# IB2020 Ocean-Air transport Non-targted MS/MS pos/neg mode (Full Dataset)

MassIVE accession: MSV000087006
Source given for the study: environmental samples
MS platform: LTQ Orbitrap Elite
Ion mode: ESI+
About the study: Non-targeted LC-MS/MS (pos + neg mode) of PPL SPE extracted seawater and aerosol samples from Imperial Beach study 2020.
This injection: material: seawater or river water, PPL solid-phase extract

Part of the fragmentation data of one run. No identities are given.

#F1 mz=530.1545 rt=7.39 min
m/z Intensität
214.158 100
341.002 73
530.152 43

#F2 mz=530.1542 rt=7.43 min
m/z Intensität
140.143 6
214.158 100
341.002 71
530.151 45

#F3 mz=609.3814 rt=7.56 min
m/z Intensität
133.101 3
135.042 3
183.117 3
184.074 5
203.106 3
214.044 3
289.071 3
318.928 3
472.525 3
609.385 100

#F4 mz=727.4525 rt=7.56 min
m/z Intensität
88.933 4
172.927 4
184.074 11
190.924 4
200.764 4
267.176 4
323.164 5
476.415 4
709.432 14
727.452 100

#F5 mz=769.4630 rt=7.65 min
m/z Intensität
104.106 2
184.072 4
673.409 3
691.427 11
692.422 4
709.438 50
710.442 15
751.458 5
752.434 3
769.460 100

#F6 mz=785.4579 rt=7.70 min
m/z Intensität
127.122 3
190.863 2
458.076 2
580.526 2
631.633 3
691.862 2
707.407 4
725.437 14
767.426 4
785.456 100

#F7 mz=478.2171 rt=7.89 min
m/z Intensität
112.111 100
238.216 8
332.294 5
350.304 48
478.217 11

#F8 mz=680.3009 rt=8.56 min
m/z Intensität
156.101 44
282.205 14
310.200 25
311.204 20
479.354 17
517.369 37
534.376 27
535.380 100
553.390 55
663.291 21

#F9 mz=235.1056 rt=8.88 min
m/z Intensität
111.053 20
151.039 51
152.042 3
235.105 100

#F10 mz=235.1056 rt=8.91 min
m/z Intensität
111.053 17
151.038 47
152.042 2
235.105 100

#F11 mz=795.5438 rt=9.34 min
m/z Intensität
104.106 2
132.101 1
184.073 2
214.219 1
795.540 100

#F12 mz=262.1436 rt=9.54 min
m/z Intensität
242.071 1
262.143 100

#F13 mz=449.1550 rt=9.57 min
m/z Intensität
136.999 5
155.010 9
313.273 7
393.045 6
403.122 22
408.126 12
421.132 82
426.138 100
444.148 89
449.152 29

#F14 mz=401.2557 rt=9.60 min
m/z Intensität
95.085 54
107.085 65
121.101 100
145.101 54
151.075 56
200.076 85
201.078 79
215.143 56
383.216 55
383.259 77

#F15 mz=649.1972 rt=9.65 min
m/z Intensität
139.072 11
155.067 12
184.073 17
213.109 9
271.150 8
429.281 28
485.305 14
487.323 100
557.192 11
649.195 89

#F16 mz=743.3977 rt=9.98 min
m/z Intensität
333.165 1
433.218 2
687.330 2
688.326 1
743.395 100

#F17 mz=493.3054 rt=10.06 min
m/z Intensität
457.327 100
458.330 25
493.303 33

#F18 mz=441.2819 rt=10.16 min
m/z Intensität
441.281 100
441.326 1
441.356 1
441.390 1

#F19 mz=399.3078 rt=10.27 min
m/z Intensität
142.938 1
399.307 100

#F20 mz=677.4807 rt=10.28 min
m/z Intensität
184.072 14
677.478 100

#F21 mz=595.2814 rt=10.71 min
m/z Intensität
107.084 2
120.003 1
127.964 1
219.173 2
309.297 1
533.250 1
534.246 2
535.258 15
539.206 1
595.279 100

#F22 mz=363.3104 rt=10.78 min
m/z Intensität
362.069 6
362.152 1
362.247 1
363.078 100
363.161 3

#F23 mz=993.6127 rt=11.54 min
m/z Intensität
162.885 6
185.040 6
198.018 5
364.237 6
481.273 10
509.360 5
535.318 16
681.373 10
758.307 9
993.610 100

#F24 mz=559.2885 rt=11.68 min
m/z Intensität
217.119 1
365.301 15
385.178 1
439.339 3
442.302 1
479.327 1
559.287 100

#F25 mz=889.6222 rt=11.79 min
m/z Intensität
98.851 1
98.957 2
99.068 1
689.437 1
889.618 100

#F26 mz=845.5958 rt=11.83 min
m/z Intensität
93.954 5
94.065 2
845.592 100

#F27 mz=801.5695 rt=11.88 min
m/z Intensität
89.063 5
801.566 100

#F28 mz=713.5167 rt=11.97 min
m/z Intensität
513.338 1
713.514 100

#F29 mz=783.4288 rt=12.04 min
m/z Intensität
270.985 11
273.179 8
329.026 5
555.218 100
556.221 22
783.426 46

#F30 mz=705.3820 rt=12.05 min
m/z Intensität
108.998 2
179.027 2
184.072 2
241.016 2
327.076 3
453.212 4
579.346 3
585.425 2
588.943 2
705.380 100

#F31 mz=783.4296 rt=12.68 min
m/z Intensität
270.984 8
273.179 12
285.239 8
286.245 5
311.256 4
329.027 3
555.218 100
783.426 51

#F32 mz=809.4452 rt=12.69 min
m/z Intensität
89.937 6
270.985 18
273.180 8
299.194 12
329.026 10
555.218 100
581.234 79
809.441 80

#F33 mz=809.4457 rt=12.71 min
m/z Intensität
71.009 4
89.938 4
270.985 17
273.181 8
288.996 5
299.195 10
329.028 9
555.218 100
581.234 85
809.441 83

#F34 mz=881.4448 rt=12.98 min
m/z Intensität
270.985 28
288.995 6
321.179 13
323.194 17
329.026 17
603.218 100
604.222 11
605.233 76
606.235 7
881.440 79

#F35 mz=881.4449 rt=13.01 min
m/z Intensität
67.024 5
270.985 29
321.178 13
323.194 17
329.026 16
603.218 100
604.222 23
605.234 67
606.236 20
881.441 68

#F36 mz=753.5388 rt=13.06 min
m/z Intensität
285.241 6
286.244 5
469.275 25
470.278 46
471.281 43
498.303 4
523.317 5
524.325 20
525.328 18
753.535 100

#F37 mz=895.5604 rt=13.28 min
m/z Intensität
60.027 4
539.239 41
540.243 100
541.246 75

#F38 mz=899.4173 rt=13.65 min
m/z Intensität
144.138 6
177.935 6
270.984 7
345.023 10
511.976 6
555.219 71
603.216 36
607.442 6
801.370 8
831.426 100

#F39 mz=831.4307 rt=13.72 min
m/z Intensität
67.024 3
270.985 19
273.180 8
321.179 12
329.026 11
555.219 100
556.225 11
603.219 68
604.223 8
831.427 81

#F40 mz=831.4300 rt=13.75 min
m/z Intensität
67.024 4
270.985 19
273.179 10
321.178 12
329.027 10
555.218 100
556.223 8
603.217 70
604.224 9
831.426 77

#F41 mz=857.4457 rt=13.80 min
m/z Intensität
270.985 11
273.179 4
288.997 4
329.027 7
347.195 10
555.218 100
581.229 4
603.213 4
629.235 20
857.442 44

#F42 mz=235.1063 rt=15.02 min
m/z Intensität
111.053 19
151.038 48
175.074 3
175.111 3
179.106 9
189.089 2
189.127 5
217.085 3
217.121 4
235.105 100
